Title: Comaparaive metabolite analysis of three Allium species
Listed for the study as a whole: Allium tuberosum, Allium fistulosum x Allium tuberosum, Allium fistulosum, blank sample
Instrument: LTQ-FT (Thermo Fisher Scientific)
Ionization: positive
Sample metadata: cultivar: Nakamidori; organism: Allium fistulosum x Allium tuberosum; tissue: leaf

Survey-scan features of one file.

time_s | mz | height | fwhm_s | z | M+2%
1183 | 470.100 | 2.9e4 | 13 | - | -
1183 | 766.147 | 2.8e4 | 6 | - | -
1185 | 796.191 | 1.2e5 | 10 | 1 | -
1185 | 810.902 | 3.8e4 | 14 | - | -
1185 | 475.218 | 2.9e4 | 12 | - | -
1185 | 391.160 | 2.5e4 | 14 | - | -
1185 | 736.169 | 2.4e4 | 8 | - | -
1187 | 736.206 | 6.3e4 | 6 | - | -
1187 | 638.268 | 4.9e4 | 8 | - | -
1187 | 796.227 | 3.3e4 | 8 | - | -
1188 | 1298.340 | 9.6e4 | 8 | 1 | -
1188 | 680.131 | 4.4e4 | 7 | - | -
1188 | 1305.335 | 3.1e4 | 5 | - | -
1190 | 528.115 | 1.1e5 | 8 | 2 | -
1190 | 768.304 | 5.4e4 | 12 | - | -
1190 | 936.278 | 2.8e4 | 5 | - | -
1192 | 142.098 | 5.5e4 | 25 | - | -
1192 | 540.613 | 3.3e4 | 15 | - | -
1192 | 224.186 | 2.4e4 | 30 | - | -
1192 | 294.264 | 2.2e4 | 31 | - | -
1193 | 389.217 | 8.7e4 | 9 | - | -
1193 | 829.224 | 2.8e4 | 10 | - | -
1193 | 676.097 | 2.8e4 | 15 | - | -
1195 | 353.557 | 2.8e4 | 7 | - | -
1197 | 482.260 | 6.4e4 | 8 | - | -
1197 | 463.181 | 5.7e4 | 11 | - | -
1199 | 509.202 | 4.0e4 | 9 | - | -
1199 | 367.197 | 3.6e4 | 8 | - | -
1199 | 376.031 | 2.2e4 | 83 | - | -
1199 | 378.029 | 1.6e4 | 13 | - | -
1201 | 976.223 | 1.1e5 | 8 | 2 | -
1201 | 695.137 | 2.9e4 | 10 | - | -
1203 | 949.312 | 3.8e4 | 12 | 1 | -
1203 | 235.178 | 1.8e4 | 42 | - | -
1203 | 1103.705 | 1.6e4 | 17 | - | -
1203 | 949.336 | 1.6e4 | 10 | - | -
1205 | 309.191 | 1.1e5 | 10 | - | -
1205 | 224.012 | 5.9e4 | 21 | - | -
1205 | 505.265 | 3.8e4 | 17 | - | -
1205 | 337.688 | 3.1e4 | 8 | - | -
1205 | 381.176 | 2.8e4 | 12 | - | -
1205 | 463.153 | 2.3e4 | 10 | - | -
1205 | 554.176 | 2.3e4 | 69 | - | -
1205 | 628.195 | 1.9e4 | 24 | - | -
1207 | 235.184 | 2.0e4 | 16 | - | -
1207 | 382.029 | 1.6e4 | 81 | - | -
1209 | 535.166 | 3.2e4 | 11 | - | -
1209 | 469.354 | 3.0e4 | 19 | - | -
1209 | 630.092 | 2.2e4 | 10 | - | -
1209 | 540.947 | 2.1e4 | 19 | - | -
1210 | 362.181 | 5.7e4 | 8 | - | -
1210 | 142.097 | 5.3e4 | 18 | - | -
1210 | 630.101 | 4.9e4 | 10 | - | -
1210 | 771.272 | 3.8e4 | 8 | - | -
1210 | 810.880 | 2.3e4 | 68 | - | -
1212 | 916.270 | 6.1e4 | 6 | - | -
1212 | 589.086 | 4.9e4 | 13 | - | -
1212 | 345.155 | 4.6e4 | 8 | - | -
1212 | 552.201 | 3.5e4 | 13 | - | -
1212 | 537.218 | 3.4e4 | 11 | - | -
1212 | 537.201 | 3.4e4 | 10 | - | -
1213 | 754.126 | 4.4e4 | 13 | - | -
1213 | 403.124 | 4.2e4 | 8 | - | -
1213 | 1143.441 | 3.9e4 | 12 | - | -
1213 | 552.210 | 1.6e4 | 8 | - | -
1215 | 1004.268 | 1.0e5 | 7 | - | -
1216 | 348.275 | 2.2e4 | 13 | - | -
1218 | 818.414 | 2.0e4 | 29 | - | -
1219 | 836.299 | 2.9e4 | 7 | - | -
1221 | 367.196 | 6.6e4 | 7 | - | -
1221 | 537.150 | 3.6e4 | 16 | - | -
1224 | 810.433 | 3.6e4 | 26 | - | -
1225 | 302.020 | 2.1e4 | 21 | - | -
1227 | 142.098 | 6.2e4 | 15 | - | -
1227 | 377.181 | 2.0e4 | 23 | - | -
1227 | 391.285 | 2.0e4 | 27 | - | -
1227 | 417.139 | 1.6e4 | 6 | - | -
1228 | 470.097 | 5.3e4 | 11 | - | -
1228 | 443.298 | 4.6e4 | 8 | - | -
1228 | 365.217 | 1.7e4 | 17 | - | -
1230 | 389.217 | 5.1e4 | 8 | - | -
1230 | 979.273 | 5.0e4 | 10 | - | -
1231 | 493.192 | 3.5e4 | 10 | - | -
1231 | 323.073 | 3.2e4 | 5 | - | -
1231 | 810.936 | 2.6e4 | 25 | - | -
1233 | 528.115 | 6.1e4 | 9 | - | -
1233 | 405.176 | 5.1e4 | 14 | - | -
1233 | 702.298 | 2.6e4 | 9 | - | -
1233 | 198.185 | 2.1e4 | 9 | - | -
1235 | 418.080 | 4.6e4 | 12 | - | -
1235 | 920.234 | 4.4e4 | 7 | - | -
1235 | 1120.728 | 1.7e4 | 23 | - | -
1238 | 276.585 | 1.1e5 | 7 | - | -
1238 | 417.176 | 5.3e4 | 9 | - | -
1238 | 517.101 | 4.8e4 | 7 | - | -
1238 | 465.233 | 4.4e4 | 9 | - | -
1238 | 241.075 | 2.5e4 | 12 | - | -
1240 | 142.098 | 6.6e4 | 14 | - | -
1240 | 469.354 | 4.0e4 | 26 | - | -
1240 | 337.041 | 3.1e4 | 10 | - | -
1240 | 623.292 | 1.9e4 | 22 | - | -
1240 | 380.037 | 1.7e4 | 12 | - | -
1242 | 389.145 | 1.1e5 | 9 | - | -
1242 | 420.223 | 9.3e4 | 9 | - | -
1242 | 610.210 | 9.3e4 | 7 | - | -
1242 | 609.339 | 7.3e4 | 9 | - | -
1242 | 594.126 | 7.2e4 | 9 | - | -
1242 | 844.269 | 6.6e4 | 9 | - | -
1242 | 997.497 | 5.2e4 | 11 | 2 | -
1242 | 868.420 | 5.0e4 | 7 | - | -
1242 | 494.260 | 3.1e4 | 21 | - | -
1242 | 477.234 | 2.7e4 | 10 | - | -
1244 | 463.154 | 4.1e4 | 16 | - | -
1244 | 766.367 | 4.1e4 | 7 | - | -
1244 | 277.087 | 3.2e4 | 9 | - | -
1244 | 983.416 | 2.9e4 | 9 | - | -
1244 | 378.039 | 2.7e4 | 55 | - | -
1245 | 949.240 | 5.1e4 | 9 | 1 | -
1245 | 373.222 | 3.6e4 | 23 | - | -
1245 | 540.947 | 2.9e4 | 48 | - | -
1247 | 391.233 | 6.4e4 | 7 | - | -
1247 | 346.259 | 6.2e4 | 12 | - | -
1247 | 568.186 | 2.0e4 | 9 | - | -
1247 | 611.169 | 1.8e4 | 42 | - | -
1247 | 463.131 | 1.7e4 | 101 | - | -
1249 | 431.191 | 1.1e5 | 7 | - | -
1249 | 448.218 | 1.1e5 | 7 | - | -
1251 | 630.112 | 5.1e4 | 14 | - | -
1251 | 567.351 | 2.8e4 | 14 | - | -
1253 | 241.074 | 3.7e4 | 36 | - | -
1253 | 435.186 | 2.2e4 | 7 | - | -
1254 | 464.212 | 2.4e4 | 7 | - | -
1254 | 294.264 | 2.3e4 | 9 | - | -
1256 | 224.012 | 7.4e4 | 23 | - | -
1256 | 919.252 | 4.8e4 | 9 | 1 | -
1256 | 236.184 | 4.1e4 | 49 | - | -
1256 | 609.174 | 3.7e4 | 9 | - | -
1258 | 386.015 | 4.2e4 | 18 | - | -
1258 | 359.170 | 3.6e4 | 7 | - | -
1258 | 357.062 | 2.6e4 | 31 | - | -
1258 | 810.880 | 2.4e4 | 44 | - | -
1260 | 979.273 | 6.0e4 | 7 | - | -
1260 | 810.451 | 1.7e4 | 40 | - | -
1263 | 505.264 | 4.4e4 | 16 | - | -
1263 | 812.422 | 2.0e4 | 28 | - | -
1263 | 315.093 | 1.9e4 | 40 | - | -
1265 | 239.212 | 1.5e4 | 16 | - | -
1267 | 810.400 | 5.9e4 | 127 | - | -
1267 | 492.244 | 4.0e4 | 11 | - | -
1267 | 810.434 | 3.6e4 | 109 | - | -
1267 | 487.262 | 2.1e4 | 9 | - | -
1267 | 391.285 | 1.8e4 | 35 | - | -
1268 | 405.176 | 1.2e5 | 11 | - | -
1268 | 475.218 | 5.1e4 | 9 | - | -
1268 | 491.213 | 4.0e4 | 16 | - | -
1270 | 457.207 | 5.7e4 | 11 | - | -
1270 | 427.217 | 4.5e4 | 7 | - | -
1270 | 142.098 | 4.2e4 | 12 | - | -
1270 | 266.233 | 4.2e4 | 138 | - | -
1270 | 479.249 | 3.7e4 | 10 | - | -
1272 | 224.012 | 7.3e4 | 7 | - | -
1272 | 306.999 | 4.3e4 | 49 | - | -
1272 | 553.155 | 4.1e4 | 12 | - | -
1272 | 364.270 | 3.2e4 | 12 | - | -
1275 | 455.119 | 4.7e4 | 12 | - | -
1277 | 350.218 | 2.5e4 | 8 | - | -
1277 | 610.295 | 2.4e4 | 17 | - | -
1279 | 810.377 | 2.9e4 | 110 | - | -
1280 | 529.215 | 1.2e5 | 8 | - | -
1280 | 431.119 | 3.0e4 | 24 | - | -
1280 | 507.070 | 1.9e4 | 16 | - | -
1280 | 1102.671 | 1.8e4 | 12 | - | -
1282 | 224.012 | 8.2e4 | 12 | - | -
1282 | 235.178 | 2.2e4 | 32 | - | -
1284 | 1473.752 | 9.1e4 | 7 | 2 | -
1284 | 459.223 | 8.3e4 | 9 | - | -
1284 | 983.196 | 6.4e4 | 9 | 3 | -
1284 | 572.180 | 5.4e4 | 7 | - | -
1284 | 988.845 | 5.1e4 | 8 | - | -
1284 | 494.260 | 3.8e4 | 9 | - | -
1284 | 539.624 | 3.0e4 | 7 | - | -
1284 | 983.058 | 2.8e4 | 10 | - | -
1284 | 983.222 | 2.2e4 | 9 | - | -
1285 | 142.098 | 6.3e4 | 31 | - | -
1285 | 537.081 | 3.4e4 | 11 | - | -
1285 | 1495.688 | 3.0e4 | 28 | - | -
1285 | 198.185 | 2.2e4 | 17 | - | -
1287 | 609.272 | 1.2e5 | 18 | - | -
1287 | 1081.883 | 1.2e5 | 7 | 3 | -
1287 | 331.154 | 6.9e4 | 7 | - | -
1287 | 241.074 | 4.5e4 | 45 | - | -
1289 | 1009.384 | 2.2e4 | 22 | - | -
1291 | 401.108 | 6.8e4 | 12 | - | -
1291 | 687.288 | 5.0e4 | 11 | - | -
1293 | 404.101 | 1.2e5 | 11 | - | -
1293 | 634.329 | 9.2e4 | 7 | - | -
1293 | 409.079 | 8.3e4 | 11 | - | -
1293 | 617.292 | 6.9e4 | 9 | - | -
1293 | 964.992 | 5.8e4 | 11 | - | -
1293 | 763.176 | 5.2e4 | 7 | - | -
1293 | 243.580 | 5.0e4 | 9 | - | -
1293 | 1101.667 | 2.2e4 | 25 | - | -
1294 | 528.115 | 4.3e4 | 9 | - | -
1294 | 610.275 | 4.2e4 | 25 | - | -
1294 | 326.184 | 3.1e4 | 9 | - | -
1294 | 378.040 | 2.8e4 | 44 | - | -
1294 | 282.101 | 2.4e4 | 38 | - | -
1294 | 403.092 | 2.2e4 | 9 | - | -
1296 | 603.206 | 1.1e5 | 9 | 1 | -
1296 | 837.286 | 4.3e4 | 9 | - | -
1296 | 473.202 | 3.5e4 | 11 | - | -
1296 | 524.307 | 3.4e4 | 6 | - | -
1296 | 376.031 | 2.3e4 | 76 | - | -
1296 | 401.144 | 2.1e4 | 9 | - | -
1296 | 382.029 | 2.0e4 | 102 | - | -
1298 | 1119.728 | 3.9e4 | 183 | - | -
1298 | 333.191 | 2.5e4 | 8 | - | -
1300 | 464.177 | 6.5e4 | 10 | - | -
1300 | 570.163 | 4.6e4 | 10 | - | -
1300 | 542.096 | 3.5e4 | 8 | - | -
1300 | 190.071 | 1.7e4 | 36 | - | -
1302 | 249.206 | 4.3e4 | 170 | - | -
1304 | 964.160 | 8.8e4 | 10 | 3 | -
1304 | 620.068 | 2.7e4 | 23 | - | -
1304 | 195.087 | 2.5e4 | 16 | - | -
1306 | 418.135 | 3.8e4 | 16 | - | -
1306 | 496.054 | 2.8e4 | 16 | - | -
1306 | 1103.704 | 2.3e4 | 16 | - | -
1306 | 628.131 | 2.2e4 | 8 | - | -
1306 | 208.082 | 1.6e4 | 33 | - | -
1308 | 747.358 | 5.5e4 | 6 | - | -
1308 | 540.613 | 3.5e4 | 25 | - | -
1308 | 610.295 | 2.6e4 | 26 | - | -
1310 | 224.012 | 7.2e4 | 14 | - | -
1310 | 810.903 | 6.0e4 | 37 | - | -
1310 | 656.386 | 3.4e4 | 8 | - | -
1310 | 810.872 | 2.1e4 | 28 | - | -
1312 | 395.196 | 7.2e4 | 15 | - | -
1312 | 451.218 | 4.4e4 | 8 | - | -
1312 | 362.254 | 3.8e4 | 33 | - | -
1314 | 614.151 | 7.1e4 | 11 | - | -
1314 | 490.137 | 6.3e4 | 11 | - | -
1314 | 142.098 | 5.9e4 | 13 | - | -
1314 | 789.376 | 5.8e4 | 8 | - | -
1314 | 1008.010 | 3.1e4 | 11 | - | -
1314 | 427.042 | 3.1e4 | 68 | - | -
1316 | 395.182 | 4.3e4 | 13 | - | -
1317 | 810.400 | 5.7e4 | 21 | - | -
1317 | 647.245 | 5.4e4 | 7 | - | -
1317 | 509.296 | 4.8e4 | 7 | - | -
1317 | 526.322 | 3.4e4 | 7 | - | -
1319 | 457.207 | 5.2e4 | 9 | - | -
1319 | 142.098 | 4.5e4 | 13 | - | -
1319 | 492.244 | 3.1e4 | 7 | - | -
1321 | 224.012 | 7.2e4 | 20 | - | -
1321 | 488.307 | 2.9e4 | 20 | - | -
1321 | 295.175 | 2.9e4 | 10 | - | -
1321 | 540.946 | 2.4e4 | 30 | - | -
1323 | 374.145 | 1.0e5 | 10 | - | -
1323 | 576.078 | 3.1e4 | 10 | - | -
1323 | 988.976 | 2.2e4 | 9 | - | -
1323 | 224.186 | 1.8e4 | 51 | - | -
1325 | 585.276 | 5.0e4 | 10 | - | -
1325 | 477.161 | 3.3e4 | 21 | - | -
1325 | 208.082 | 1.7e4 | 14 | - | -
1326 | 269.138 | 8.7e4 | 7 | - | -
1326 | 448.218 | 6.2e4 | 8 | - | -
1326 | 142.098 | 4.9e4 | 12 | - | -
1328 | 373.222 | 7.8e4 | 22 | - | -
1328 | 376.042 | 3.7e4 | 237 | - | -
1328 | 505.265 | 2.4e4 | 8 | - | -
1328 | 376.032 | 2.2e4 | 18 | - | -
1328 | 294.264 | 1.8e4 | 25 | - | -
1330 | 337.041 | 1.0e5 | 10 | - | -
1330 | 1209.592 | 3.8e4 | 8 | - | -
1330 | 945.316 | 3.0e4 | 16 | - | -
1331 | 354.068 | 8.6e4 | 14 | - | -
1331 | 1115.046 | 2.4e4 | 7 | - | -
1333 | 232.559 | 6.1e4 | 9 | - | -
1333 | 477.993 | 1.8e4 | 18 | - | -
1333 | 269.104 | 1.6e4 | 8 | - | -
1335 | 142.098 | 5.5e4 | 14 | - | -
1335 | 431.155 | 4.8e4 | 9 | - | -
1335 | 428.064 | 4.2e4 | 9 | - | -
1335 | 315.093 | 2.2e4 | 41 | - | -
1337 | 609.218 | 5.8e4 | 10 | 1 | -
1337 | 282.101 | 2.2e4 | 16 | - | -
1339 | 757.198 | 7.7e4 | 8 | - | -
1339 | 1003.405 | 7.6e4 | 10 | - | -
1339 | 810.936 | 3.1e4 | 37 | - | -
1339 | 451.218 | 2.7e4 | 19 | - | -
1339 | 378.040 | 2.7e4 | 19 | - | -
1341 | 395.191 | 3.7e4 | 14 | - | -
1341 | 475.218 | 3.4e4 | 16 | - | -
1343 | 1131.452 | 5.9e4 | 10 | - | -
1343 | 386.015 | 4.5e4 | 51 | - | -
1345 | 506.202 | 7.7e4 | 8 | - | -
1345 | 1193.595 | 5.1e4 | 10 | 1 | -
1347 | 535.193 | 8.0e4 | 10 | - | -
1347 | 502.081 | 7.4e4 | 8 | - | -
1347 | 531.153 | 4.7e4 | 8 | - | -
1347 | 540.947 | 3.5e4 | 23 | - | -
1347 | 812.420 | 2.2e4 | 35 | - | -
1347 | 333.104 | 2.0e4 | 29 | - | -
1349 | 224.012 | 7.8e4 | 9 | - | -
1349 | 389.181 | 6.2e4 | 9 | - | -
1349 | 494.260 | 2.2e4 | 7 | - | -
1351 | 919.253 | 8.3e4 | 9 | 1 | -
1351 | 475.145 | 3.1e4 | 9 | - | -
1354 | 428.098 | 9.1e4 | 9 | - | -
1354 | 494.333 | 5.3e4 | 11 | - | -
1354 | 431.118 | 2.5e4 | 18 | - | -
1354 | 378.029 | 1.8e4 | 105 | - | -
1354 | 413.109 | 1.7e4 | 10 | - | -
1354 | 308.000 | 1.6e4 | 17 | - | -
1356 | 680.126 | 9.6e4 | 11 | - | -
1356 | 375.238 | 9.4e4 | 10 | - | -
1356 | 938.352 | 7.1e4 | 8 | - | -
1356 | 561.091 | 6.6e4 | 10 | - | -
1356 | 515.085 | 4.6e4 | 7 | - | -
1356 | 1069.441 | 4.4e4 | 10 | 1 | -
1356 | 1040.997 | 3.3e4 | 11 | - | -
1356 | 299.072 | 3.0e4 | 11 | - | -
1356 | 376.032 | 2.1e4 | 41 | - | -
1358 | 461.151 | 3.0e4 | 15 | - | -
1360 | 142.098 | 5.6e4 | 19 | - | -
1360 | 1131.453 | 4.3e4 | 14 | - | -
1360 | 773.193 | 4.1e4 | 8 | - | -
1362 | 738.034 | 7.3e4 | 10 | - | -
1365 | 949.262 | 6.3e4 | 9 | - | -
1365 | 811.920 | 5.6e4 | 88 | - | -
1365 | 609.217 | 2.5e4 | 12 | - | -
1367 | 491.176 | 7.6e4 | 12 | - | -
1367 | 1293.503 | 5.4e4 | 8 | - | -
1367 | 491.970 | 4.6e4 | 14 | - | -
1367 | 810.434 | 4.5e4 | 64 | - | -
1369 | 395.155 | 4.6e4 | 8 | - | -
1369 | 660.102 | 4.5e4 | 20 | - | -
1369 | 490.101 | 4.4e4 | 8 | - | -
1369 | 282.101 | 2.5e4 | 31 | - | -
1371 | 502.081 | 1.0e5 | 16 | - | -
1371 | 457.207 | 7.9e4 | 8 | - | -
1371 | 492.244 | 7.6e4 | 12 | - | -
1371 | 611.190 | 7.5e4 | 10 | - | -
1371 | 475.217 | 7.2e4 | 8 | - | -
1371 | 473.202 | 4.3e4 | 8 | - | -
1371 | 529.137 | 2.9e4 | 8 | - | -
1371 | 508.312 | 2.6e4 | 13 | - | -
1371 | 1147.076 | 2.5e4 | 8 | - | -
1373 | 985.393 | 3.6e4 | 15 | - | -
1373 | 610.295 | 2.5e4 | 57 | - | -
1374 | 224.012 | 8.7e4 | 28 | - | -
1374 | 514.137 | 5.9e4 | 12 | - | -
1374 | 436.218 | 4.2e4 | 14 | - | -
1374 | 459.223 | 4.0e4 | 30 | - | -
1374 | 354.067 | 2.9e4 | 10 | - | -
1374 | 391.284 | 2.0e4 | 84 | - | -
1374 | 611.167 | 1.8e4 | 28 | - | -
1376 | 969.398 | 7.5e4 | 10 | - | -
1376 | 519.318 | 5.0e4 | 8 | - | -
1376 | 337.041 | 4.2e4 | 8 | - | -
1378 | 609.291 | 8.3e4 | 258 | - | -
1378 | 469.354 | 3.7e4 | 49 | - | -
1378 | 693.260 | 3.6e4 | 10 | - | -
1378 | 810.952 | 2.1e4 | 74 | - | -
1384 | 401.974 | 3.1e4 | 20 | - | -
1384 | 378.039 | 2.6e4 | 24 | - | -
1386 | 142.097 | 4.6e4 | 18 | - | -
1386 | 522.017 | 3.8e4 | 22 | - | -
1386 | 273.011 | 3.5e4 | 8 | - | -
1386 | 810.376 | 3.3e4 | 98 | 2 | -
1388 | 491.970 | 4.6e4 | 12 | - | -
1388 | 396.995 | 3.2e4 | 27 | - | -
1388 | 811.437 | 2.4e4 | 47 | - | -
1390 | 660.102 | 8.9e4 | 8 | - | -
1390 | 810.451 | 2.5e4 | 73 | - | -
1392 | 502.081 | 1.1e5 | 8 | - | -
1392 | 431.118 | 3.8e4 | 23 | - | -
1392 | 409.207 | 3.7e4 | 14 | - | -
1392 | 593.681 | 3.1e4 | 14 | - | -
1394 | 519.171 | 6.6e4 | 10 | - | -
1394 | 593.701 | 2.0e4 | 10 | - | -
1396 | 1132.492 | 2.9e4 | 20 | - | -
1396 | 810.935 | 2.7e4 | 27 | - | -
1396 | 1132.531 | 2.1e4 | 12 | - | -
1396 | 811.385 | 1.7e4 | 25 | - | -
1398 | 580.333 | 7.2e4 | 24 | - | -
1398 | 241.074 | 6.2e4 | 20 | - | -
1398 | 969.375 | 3.1e4 | 8 | - | -
1400 | 810.090 | 5.4e4 | 9 | 2 | -
1400 | 810.341 | 4.7e4 | 15 | - | -
1400 | 540.613 | 3.8e4 | 11 | - | -
1400 | 809.840 | 2.9e4 | 13 | - | -
1402 | 142.098 | 6.1e4 | 17 | - | -
1402 | 811.920 | 5.3e4 | 28 | - | -
1402 | 1079.473 | 4.1e4 | 9 | 3 | -
1402 | 354.068 | 4.0e4 | 7 | - | -
1402 | 337.041 | 3.2e4 | 9 | - | -
1404 | 510.327 | 1.9e4 | 22 | - | -
1406 | 419.191 | 1.1e5 | 11 | - | -
